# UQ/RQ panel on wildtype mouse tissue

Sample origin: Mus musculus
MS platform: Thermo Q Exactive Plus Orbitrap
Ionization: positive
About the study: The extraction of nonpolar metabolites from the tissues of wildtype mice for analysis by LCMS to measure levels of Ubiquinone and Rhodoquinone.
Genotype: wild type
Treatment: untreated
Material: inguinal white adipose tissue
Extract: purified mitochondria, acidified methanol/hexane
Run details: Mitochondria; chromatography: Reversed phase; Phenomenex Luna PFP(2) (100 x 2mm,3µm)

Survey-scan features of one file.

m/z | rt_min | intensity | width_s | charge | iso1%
766.702 | 5.40 | 2.2e4 | 3 | - | -
748.558 | 5.40 | 2.2e4 | 3 | - | -
727.464 | 5.40 | 2.1e4 | 29 | - | -
755.658 | 5.40 | 2.0e4 | 12 | - | -
631.547 | 5.41 | 6.9e4 | 14 | - | -
963.697 | 5.41 | 5.5e4 | 4 | - | -
616.473 | 5.41 | 4.0e4 | 12 | - | -
750.709 | 5.41 | 2.5e4 | 4 | - | -
813.731 | 5.41 | 2.4e4 | 6 | - | -
697.564 | 5.41 | 2.2e4 | 4 | - | -
781.681 | 5.41 | 2.1e4 | 7 | - | -
677.473 | 5.41 | 1.6e4 | 16 | - | -
626.393 | 5.41 | 1.5e4 | 39 | - | -
787.641 | 5.41 | 1.4e4 | 4 | - | -
814.700 | 5.42 | 3.4e4 | 4 | - | -
669.617 | 5.42 | 1.6e4 | 14 | - | -
698.558 | 5.42 | 1.4e4 | 4 | - | -
752.511 | 5.43 | 5.4e4 | 202 | - | -
994.805 | 5.43 | 4.5e4 | 3 | - | -
971.794 | 5.43 | 4.5e4 | 10 | - | -
600.490 | 5.43 | 4.1e4 | 2 | - | -
973.727 | 5.43 | 4.0e4 | 6 | - | -
854.738 | 5.43 | 3.2e4 | 3 | - | -
810.552 | 5.43 | 2.9e4 | 19 | - | -
605.537 | 5.43 | 2.8e4 | 12 | - | -
748.545 | 5.43 | 2.0e4 | 3 | 1 | 69
659.640 | 5.43 | 1.9e4 | 4 | - | -
746.556 | 5.43 | 1.8e4 | 23 | - | -
996.828 | 5.43 | 1.8e4 | 9 | - | -
704.516 | 5.43 | 1.7e4 | 5 | - | -
986.832 | 5.43 | 1.6e4 | 12 | - | -
803.704 | 5.43 | 1.5e4 | 3 | - | -
790.583 | 5.43 | 1.3e4 | 4 | - | -
969.781 | 5.44 | 7.2e4 | 4 | - | -
608.637 | 5.44 | 5.5e4 | 4 | 1 | 42
956.826 | 5.44 | 2.7e4 | 4 | - | -
977.678 | 5.45 | 2.4e4 | 6 | - | -
984.820 | 5.45 | 1.8e4 | 5 | - | -
617.596 | 5.45 | 1.8e4 | 7 | - | -
774.719 | 5.45 | 1.5e4 | 3 | - | -
790.734 | 5.45 | 1.4e4 | 5 | - | -
981.664 | 5.46 | 4.9e4 | 8 | 1 | 38
989.699 | 5.46 | 4.4e4 | 13 | 1 | 77
861.609 | 5.46 | 4.2e4 | 5 | - | -
773.432 | 5.46 | 3.9e4 | 47 | - | -
669.420 | 5.46 | 3.7e4 | 15 | 1 | 38
738.547 | 5.46 | 2.8e4 | 30 | - | -
672.631 | 5.46 | 2.1e4 | 8 | - | -
993.676 | 5.46 | 2.0e4 | 6 | - | -
992.695 | 5.46 | 1.9e4 | 7 | - | -
817.467 | 5.46 | 1.9e4 | 12 | - | -
612.509 | 5.46 | 1.9e4 | 10 | - | -
673.636 | 5.46 | 1.7e4 | 8 | - | -
774.446 | 5.46 | 1.6e4 | 28 | - | -
952.749 | 5.47 | 6.7e4 | 6 | - | -
721.581 | 5.47 | 6.4e4 | 4 | - | -
613.614 | 5.47 | 4.4e4 | 57 | - | -
958.830 | 5.47 | 4.1e4 | 11 | - | -
658.511 | 5.47 | 3.1e4 | 227 | - | -
977.715 | 5.47 | 2.5e4 | 12 | - | -
791.551 | 5.47 | 2.2e4 | 47 | - | -
960.819 | 5.47 | 2.2e4 | 6 | - | -
713.442 | 5.47 | 2.1e4 | 23 | - | -
826.726 | 5.47 | 1.5e4 | 6 | - | -
613.513 | 5.48 | 2.8e4 | 4 | - | -
835.582 | 5.48 | 2.1e4 | 29 | - | -
656.517 | 5.48 | 2.1e4 | 17 | - | -
766.717 | 5.48 | 1.3e4 | 3 | - | -
953.767 | 5.49 | 5.9e4 | 3 | - | -
635.457 | 5.49 | 3.0e4 | 5 | - | -
822.739 | 5.49 | 2.9e4 | 6 | - | -
647.510 | 5.49 | 2.8e4 | 2 | - | -
810.727 | 5.49 | 2.5e4 | 5 | - | -
764.705 | 5.49 | 2.2e4 | 9 | - | -
629.496 | 5.49 | 2.1e4 | 30 | - | -
811.710 | 5.49 | 1.8e4 | 5 | - | -
746.695 | 5.49 | 1.3e4 | 6 | - | -
722.491 | 5.50 | 5.3e4 | 4 | - | -
600.475 | 5.50 | 4.7e4 | 15 | - | -
792.594 | 5.50 | 2.7e4 | 7 | - | -
655.496 | 5.50 | 2.5e4 | 17 | - | -
731.490 | 5.50 | 2.4e4 | 7 | - | -
961.713 | 5.50 | 2.2e4 | 6 | - | -
720.715 | 5.50 | 1.9e4 | 13 | - | -
747.533 | 5.50 | 1.8e4 | 10 | - | -
674.504 | 5.50 | 1.5e4 | 7 | - | -
972.797 | 5.51 | 4.6e4 | 11 | 1 | 65
974.838 | 5.51 | 2.2e4 | 4 | - | -
792.740 | 5.51 | 2.0e4 | 15 | - | -
976.745 | 5.51 | 1.8e4 | 6 | - | -
719.537 | 5.51 | 1.4e4 | 4 | - | -
799.714 | 5.51 | 1.3e4 | 9 | - | -
774.584 | 5.52 | 1.8e4 | 15 | - | -
815.672 | 5.53 | 2.4e4 | 6 | - | -
679.678 | 5.53 | 2.1e4 | 6 | - | -
694.672 | 5.53 | 2.0e4 | 10 | - | -
854.748 | 5.54 | 4.3e4 | 12 | - | -
621.437 | 5.54 | 3.4e4 | 6 | - | -
968.667 | 5.54 | 3.0e4 | 4 | - | -
826.744 | 5.55 | 2.3e4 | 8 | - | -
706.517 | 5.55 | 1.6e4 | 18 | - | -
777.578 | 5.55 | 1.5e4 | 24 | - | -
753.661 | 5.55 | 1.5e4 | 6 | - | -
763.546 | 5.55 | 1.5e4 | 5 | - | -
778.747 | 5.55 | 1.4e4 | 10 | - | -
748.721 | 5.56 | 2.6e4 | 11 | - | -
689.526 | 5.56 | 1.9e4 | 6 | - | -
683.634 | 5.56 | 1.9e4 | 13 | - | -
727.466 | 5.56 | 1.8e4 | 7 | - | -
838.625 | 5.57 | 6.1e4 | 7 | - | -
795.641 | 5.57 | 6.1e4 | 6 | - | -
856.736 | 5.57 | 3.8e4 | 4 | - | -
954.794 | 5.57 | 3.5e4 | 11 | - | -
617.504 | 5.57 | 2.5e4 | 4 | - | -
956.719 | 5.57 | 1.9e4 | 4 | - | -
689.517 | 5.57 | 1.5e4 | 13 | - | -
696.670 | 5.57 | 1.4e4 | 4 | - | -
811.616 | 5.58 | 5.9e4 | 6 | - | -
796.655 | 5.58 | 4.0e4 | 6 | - | -
959.677 | 5.58 | 3.1e4 | 6 | 1 | 41
717.556 | 5.58 | 1.6e4 | 17 | - | -
761.579 | 5.58 | 1.4e4 | 26 | - | -
958.659 | 5.59 | 3.2e4 | 3 | - | -
792.730 | 5.59 | 2.7e4 | 5 | - | -
825.716 | 5.59 | 2.5e4 | 13 | - | -
672.417 | 5.59 | 1.4e4 | 9 | - | -
851.749 | 5.60 | 5.1e4 | 12 | - | -
769.634 | 5.60 | 4.2e4 | 5 | 1 | 56
614.492 | 5.60 | 3.2e4 | 6 | - | -
787.621 | 5.60 | 2.1e4 | 15 | - | -
964.808 | 5.60 | 1.9e4 | 4 | - | -
996.814 | 5.60 | 1.9e4 | 6 | - | -
806.752 | 5.60 | 1.4e4 | 19 | - | -
718.706 | 5.60 | 1.4e4 | 6 | - | -
785.598 | 5.61 | 6.0e4 | 6 | 1 | 65
841.676 | 5.61 | 5.9e4 | 3 | - | -
933.670 | 5.61 | 4.5e4 | 4 | - | -
846.748 | 5.61 | 4.3e4 | 15 | - | -
975.727 | 5.61 | 4.2e4 | 10 | 1 | 70
931.651 | 5.61 | 3.8e4 | 8 | - | -
738.665 | 5.61 | 3.0e4 | 5 | 1 | 60
732.552 | 5.61 | 2.3e4 | 4 | - | -
628.604 | 5.61 | 2.0e4 | 54 | - | -
673.648 | 5.61 | 1.9e4 | 10 | - | -
744.576 | 5.61 | 1.4e4 | 6 | - | -
793.746 | 5.61 | 1.3e4 | 11 | - | -
970.795 | 5.62 | 6.2e4 | 9 | 1 | 76
831.752 | 5.62 | 5.7e4 | 10 | - | -
621.445 | 5.62 | 3.7e4 | 3 | - | -
622.651 | 5.62 | 3.6e4 | 5 | 1 | 48
853.749 | 5.62 | 3.1e4 | 10 | - | -
832.766 | 5.62 | 3.0e4 | 12 | 1 | 32
792.581 | 5.62 | 2.9e4 | 7 | - | -
759.589 | 5.62 | 1.8e4 | 3 | - | -
827.711 | 5.62 | 1.5e4 | 5 | - | -
776.575 | 5.63 | 2.0e4 | 47 | - | -
762.727 | 5.63 | 1.5e4 | 5 | - | -
839.664 | 5.64 | 6.9e4 | 4 | - | -
860.741 | 5.64 | 6.9e4 | 10 | 1 | 68
965.702 | 5.64 | 4.1e4 | 6 | - | -
616.473 | 5.64 | 4.0e4 | 14 | - | -
635.462 | 5.64 | 3.6e4 | 179 | - | -
991.709 | 5.64 | 3.4e4 | 17 | - | -
760.578 | 5.64 | 2.7e4 | 55 | - | -
767.533 | 5.64 | 2.2e4 | 20 | - | -
731.493 | 5.64 | 2.1e4 | 18 | - | -
690.676 | 5.64 | 1.8e4 | 2 | - | -
744.587 | 5.64 | 1.8e4 | 7 | - | -
733.555 | 5.64 | 1.8e4 | 8 | - | -
755.684 | 5.64 | 1.5e4 | 14 | - | -
687.550 | 5.64 | 1.4e4 | 10 | - | -
605.407 | 5.64 | 1.3e4 | 11 | - | -
950.797 | 5.65 | 6.2e4 | 14 | - | -
808.710 | 5.65 | 4.3e4 | 7 | 1 | 68
932.820 | 5.65 | 3.7e4 | 5 | - | -
750.524 | 5.65 | 3.0e4 | 43 | - | -
840.762 | 5.66 | 6.1e4 | 3 | - | -
846.732 | 5.66 | 5.4e4 | 7 | - | -
974.871 | 5.66 | 3.4e4 | 11 | - | -
766.531 | 5.67 | 4.4e4 | 54 | - | -
983.688 | 5.67 | 2.1e4 | 10 | - | -
824.742 | 5.67 | 2.0e4 | 19 | - | -
750.723 | 5.67 | 1.8e4 | 8 | - | -
814.654 | 5.67 | 1.8e4 | 8 | - | -
687.429 | 5.67 | 1.5e4 | 5 | - | -
955.699 | 5.69 | 4.0e4 | 13 | - | -
792.592 | 5.69 | 3.6e4 | 26 | 1 | 72
660.494 | 5.69 | 2.9e4 | 262 | - | -
646.658 | 5.69 | 2.3e4 | 4 | - | -
753.510 | 5.69 | 2.2e4 | 9 | - | -
813.652 | 5.69 | 2.1e4 | 4 | - | -
792.753 | 5.69 | 1.9e4 | 11 | - | -
820.766 | 5.69 | 1.8e4 | 6 | - | -
774.577 | 5.69 | 1.7e4 | 5 | - | -
763.547 | 5.69 | 1.7e4 | 8 | 1 | 75
982.726 | 5.69 | 1.6e4 | 4 | - | -
734.711 | 5.69 | 1.4e4 | 14 | - | -
749.543 | 5.69 | 1.3e4 | 4 | - | -
615.494 | 5.70 | 4.6e4 | 13 | - | -
969.689 | 5.70 | 3.0e4 | 4 | - | -
664.656 | 5.70 | 2.7e4 | 9 | 1 | 58
905.652 | 5.70 | 2.4e4 | 10 | - | -
806.763 | 5.70 | 1.8e4 | 9 | - | -
996.840 | 5.70 | 1.5e4 | 3 | - | -
790.578 | 5.70 | 1.4e4 | 4 | - | -
942.822 | 5.71 | 6.6e4 | 7 | - | -
931.672 | 5.71 | 2.6e4 | 4 | - | -
810.560 | 5.71 | 2.3e4 | 9 | 1 | 67
618.518 | 5.71 | 2.2e4 | 10 | - | -
958.830 | 5.71 | 1.6e4 | 4 | - | -
863.635 | 5.72 | 4.1e4 | 3 | - | -
841.765 | 5.72 | 3.3e4 | 6 | - | -
908.673 | 5.72 | 2.3e4 | 3 | - | -
797.548 | 5.72 | 1.4e4 | 6 | - | -
675.665 | 5.73 | 3.8e4 | 9 | 1 | 45
617.518 | 5.74 | 6.3e4 | 10 | - | -
697.649 | 5.74 | 3.8e4 | 8 | 1 | 41
720.727 | 5.74 | 3.1e4 | 10 | 1 | 47
850.766 | 5.74 | 3.1e4 | 5 | - | -
975.766 | 5.74 | 2.5e4 | 4 | - | -
796.525 | 5.74 | 2.4e4 | 8 | - | -
958.850 | 5.74 | 2.2e4 | 3 | - | -
738.546 | 5.74 | 2.1e4 | 34 | - | -
699.406 | 5.74 | 2.0e4 | 63 | - | -
623.505 | 5.74 | 1.6e4 | 12 | - | -
750.729 | 5.74 | 1.4e4 | 7 | - | -
719.544 | 5.74 | 1.4e4 | 7 | 2 | 70
960.844 | 5.75 | 1.8e4 | 8 | - | -
638.651 | 5.75 | 1.8e4 | 18 | - | -
882.764 | 5.76 | 7.1e4 | 7 | - | -
983.676 | 5.77 | 4.6e4 | 11 | - | -
861.714 | 5.77 | 3.8e4 | 5 | - | -
611.617 | 5.77 | 1.6e4 | 31 | - | -
838.754 | 5.77 | 1.5e4 | 15 | - | -
856.748 | 5.78 | 7.2e4 | 8 | - | -
877.655 | 5.78 | 3.5e4 | 4 | - | -
700.557 | 5.78 | 2.1e4 | 68 | - | -
744.579 | 5.78 | 2.0e4 | 26 | - | -
685.203 | 5.78 | 1.7e4 | 12 | - | -
972.860 | 5.79 | 3.0e4 | 4 | - | -
985.670 | 5.79 | 2.9e4 | 9 | - | -
620.534 | 5.79 | 1.8e4 | 14 | - | -
762.733 | 5.79 | 1.6e4 | 4 | 1 | 66
880.801 | 5.80 | 5.2e4 | 6 | - | -
774.583 | 5.80 | 1.8e4 | 81 | - | -
848.785 | 5.80 | 1.6e4 | 4 | - | -
910.700 | 5.81 | 4.1e4 | 2 | - | -
830.733 | 5.81 | 3.7e4 | 9 | - | -
851.648 | 5.81 | 2.5e4 | 4 | - | -
924.277 | 5.81 | 1.3e4 | 5 | - | -
822.757 | 5.81 | 1.3e4 | 4 | - | -
932.830 | 5.82 | 6.9e4 | 8 | - | -
619.530 | 5.82 | 4.4e4 | 14 | - | -
669.414 | 5.82 | 2.5e4 | 9 | - | -
977.749 | 5.82 | 2.3e4 | 11 | - | -
804.741 | 5.82 | 1.3e4 | 9 | - | -
935.728 | 5.83 | 5.4e4 | 4 | - | -
929.781 | 5.83 | 5.0e4 | 8 | - | -
907.797 | 5.83 | 4.9e4 | 4 | - | -
974.823 | 5.83 | 3.3e4 | 5 | - | -
643.371 | 5.83 | 1.5e4 | 38 | - | -
790.756 | 5.83 | 1.5e4 | 10 | - | -
958.836 | 5.83 | 1.5e4 | 6 | - | -
774.447 | 5.83 | 1.4e4 | 52 | - | -
636.667 | 5.84 | 4.6e4 | 6 | 1 | 46
882.782 | 5.84 | 3.4e4 | 4 | - | -
984.676 | 5.84 | 3.2e4 | 10 | - | -
687.548 | 5.84 | 1.5e4 | 30 | - | -
747.550 | 5.84 | 1.4e4 | 4 | - | -
881.795 | 5.85 | 3.0e4 | 4 | - | -
993.706 | 5.85 | 1.7e4 | 14 | - | -
665.581 | 5.85 | 1.6e4 | 8 | - | -
802.756 | 5.85 | 1.3e4 | 4 | - | -
910.719 | 5.86 | 5.3e4 | 6 | - | -
880.777 | 5.86 | 5.1e4 | 6 | - | -
934.830 | 5.86 | 3.3e4 | 4 | - | -
881.659 | 5.86 | 1.7e4 | 8 | - | -
621.631 | 5.87 | 2.6e4 | 9 | 1 | 48
645.497 | 5.87 | 2.1e4 | 21 | - | -
791.545 | 5.87 | 2.0e4 | 5 | - | -
733.545 | 5.87 | 1.6e4 | 19 | - | -
905.817 | 5.88 | 3.0e4 | 7 | - | -
855.756 | 5.88 | 2.7e4 | 12 | - | -
908.786 | 5.89 | 4.6e4 | 7 | - | -
703.402 | 5.89 | 2.9e4 | 5 | - | -
751.530 | 5.89 | 1.6e4 | 5 | - | -
832.630 | 5.89 | 1.5e4 | 3 | - | -
674.434 | 5.90 | 1.6e4 | 4 | - | -
719.537 | 5.90 | 1.5e4 | 10 | - | -
749.538 | 5.90 | 1.3e4 | 13 | - | -
687.404 | 5.90 | 1.3e4 | 5 | - | -
600.494 | 5.91 | 4.3e4 | 5 | - | -
827.728 | 5.91 | 2.4e4 | 11 | - | -
661.497 | 5.91 | 2.0e4 | 41 | - | -
656.526 | 5.91 | 1.9e4 | 47 | - | -
860.798 | 5.91 | 1.6e4 | 3 | - | -
633.638 | 5.91 | 1.6e4 | 18 | - | -
648.422 | 5.91 | 1.5e4 | 3 | - | -
621.443 | 5.92 | 4.1e4 | 10 | - | -
630.624 | 5.92 | 2.8e4 | 25 | - | -
962.699 | 5.92 | 1.4e4 | 5 | - | -
746.560 | 5.93 | 1.8e4 | 49 | - | -
645.509 | 5.94 | 2.1e4 | 5 | - | -
828.723 | 5.94 | 1.7e4 | 6 | - | -
617.504 | 5.94 | 1.6e4 | 7 | - | -
860.780 | 5.94 | 1.3e4 | 4 | - | -
879.759 | 5.95 | 7.1e4 | 7 | 1 | 65
660.669 | 5.95 | 3.6e4 | 8 | 1 | 47
732.559 | 5.95 | 2.5e4 | 25 | - | -
649.433 | 5.95 | 2.4e4 | 10 | - | -
678.676 | 5.95 | 2.3e4 | 12 | 1 | 50
693.468 | 5.95 | 1.6e4 | 14 | - | -
790.588 | 5.95 | 1.4e4 | 15 | - | -
703.533 | 5.95 | 1.3e4 | 16 | - | -
959.682 | 5.96 | 7.0e4 | 12 | 1 | 81
626.396 | 5.96 | 1.7e4 | 36 | - | -
816.645 | 5.96 | 1.6e4 | 10 | - | -
863.621 | 5.96 | 1.5e4 | 6 | - | -
837.595 | 5.96 | 1.5e4 | 7 | - | -
622.420 | 5.96 | 1.4e4 | 9 | - | -
766.692 | 5.97 | 2.7e4 | 6 | - | -
848.779 | 5.97 | 2.2e4 | 7 | - | -
962.675 | 5.97 | 1.9e4 | 7 | - | -
815.656 | 5.97 | 1.8e4 | 6 | - | -
727.466 | 5.97 | 1.6e4 | 10 | - | -
854.587 | 5.97 | 1.5e4 | 23 | - | -
884.691 | 5.98 | 3.6e4 | 4 | - | -
936.700 | 5.98 | 3.4e4 | 11 | - | -
748.550 | 5.98 | 2.5e4 | 55 | - | -
753.511 | 5.98 | 2.4e4 | 18 | - | -
767.533 | 5.98 | 2.3e4 | 21 | - | -
727.460 | 5.98 | 2.2e4 | 38 | - | -
967.691 | 5.98 | 2.0e4 | 6 | - | -
836.583 | 5.98 | 1.5e4 | 18 | - | -
777.576 | 5.98 | 1.5e4 | 7 | - | -
633.451 | 5.98 | 1.4e4 | 4 | - | -
764.553 | 5.98 | 1.4e4 | 12 | - | -
885.684 | 5.99 | 5.0e4 | 7 | 1 | 66
779.150 | 5.99 | 3.5e4 | 7 | 1 | 67
788.612 | 5.99 | 2.6e4 | 52 | - | -
781.160 | 5.99 | 2.1e4 | 4 | - | -
692.484 | 5.99 | 1.3e4 | 8 | - | -
853.738 | 6.00 | 6.2e4 | 14 | 1 | 51
910.695 | 6.00 | 4.2e4 | 18 | - | -
938.727 | 6.00 | 4.1e4 | 15 | - | -
787.621 | 6.00 | 3.3e4 | 8 | - | -
677.484 | 6.00 | 2.1e4 | 8 | - | -
615.484 | 6.00 | 1.6e4 | 24 | - | -
909.697 | 6.01 | 6.6e4 | 8 | 1 | 69
935.686 | 6.01 | 6.0e4 | 15 | - | -
912.712 | 6.01 | 5.9e4 | 16 | - | -
942.741 | 6.01 | 3.1e4 | 7 | - | -
881.636 | 6.01 | 2.5e4 | 3 | - | -
931.666 | 6.01 | 2.5e4 | 4 | - | -
713.440 | 6.01 | 2.5e4 | 25 | - | -
888.764 | 6.01 | 2.2e4 | 9 | - | -
683.433 | 6.01 | 1.7e4 | 15 | - | -
721.499 | 6.01 | 1.7e4 | 17 | - | -
705.513 | 6.01 | 1.5e4 | 25 | - | -
963.703 | 6.01 | 1.4e4 | 10 | - | -
780.569 | 6.01 | 1.4e4 | 4 | - | -
841.680 | 6.02 | 4.0e4 | 7 | 1 | 63
612.508 | 6.02 | 1.5e4 | 6 | - | -
986.700 | 6.02 | 1.5e4 | 9 | - | -
858.660 | 6.02 | 1.3e4 | 6 | - | -
782.152 | 6.02 | 1.3e4 | 7 | - | -
883.682 | 6.03 | 4.3e4 | 6 | - | -
952.823 | 6.03 | 3.7e4 | 18 | - | -
930.722 | 6.03 | 2.2e4 | 4 | - | -
843.703 | 6.03 | 2.0e4 | 19 | - | -
639.409 | 6.03 | 1.6e4 | 39 | - | -
836.739 | 6.05 | 3.3e4 | 7 | - | -
862.750 | 6.05 | 3.1e4 | 10 | - | -
631.554 | 6.05 | 2.5e4 | 25 | - | -
673.523 | 6.05 | 1.9e4 | 106 | - | -
647.460 | 6.05 | 1.4e4 | 12 | - | -
621.433 | 6.07 | 3.7e4 | 6 | - | -
908.798 | 6.07 | 2.0e4 | 4 | - | -
796.545 | 6.07 | 1.8e4 | 10 | - | -
717.562 | 6.07 | 1.6e4 | 6 | - | -
719.547 | 6.07 | 1.3e4 | 12 | - | -
951.819 | 6.08 | 5.8e4 | 19 | - | -
771.642 | 6.08 | 4.6e4 | 14 | 1 | 55
947.844 | 6.08 | 2.9e4 | 7 | - | -
956.740 | 6.08 | 2.4e4 | 6 | 1 | 72
726.457 | 6.08 | 2.4e4 | 20 | - | -
732.545 | 6.08 | 2.3e4 | 8 | - | -
645.499 | 6.08 | 1.9e4 | 9 | - | -
894.816 | 6.09 | 7.2e4 | 10 | - | -
792.595 | 6.09 | 3.3e4 | 16 | - | -
946.703 | 6.09 | 2.7e4 | 5 | - | -
857.653 | 6.09 | 2.6e4 | 8 | - | -
796.523 | 6.09 | 2.3e4 | 11 | - | -
967.702 | 6.09 | 2.1e4 | 6 | - | -
611.618 | 6.09 | 2.0e4 | 4 | - | -
813.612 | 6.09 | 1.9e4 | 5 | - | -
606.552 | 6.09 | 1.6e4 | 10 | - | -
786.599 | 6.09 | 1.5e4 | 15 | - | -
934.846 | 6.09 | 1.4e4 | 4 | - | -
693.471 | 6.09 | 1.4e4 | 4 | - | -
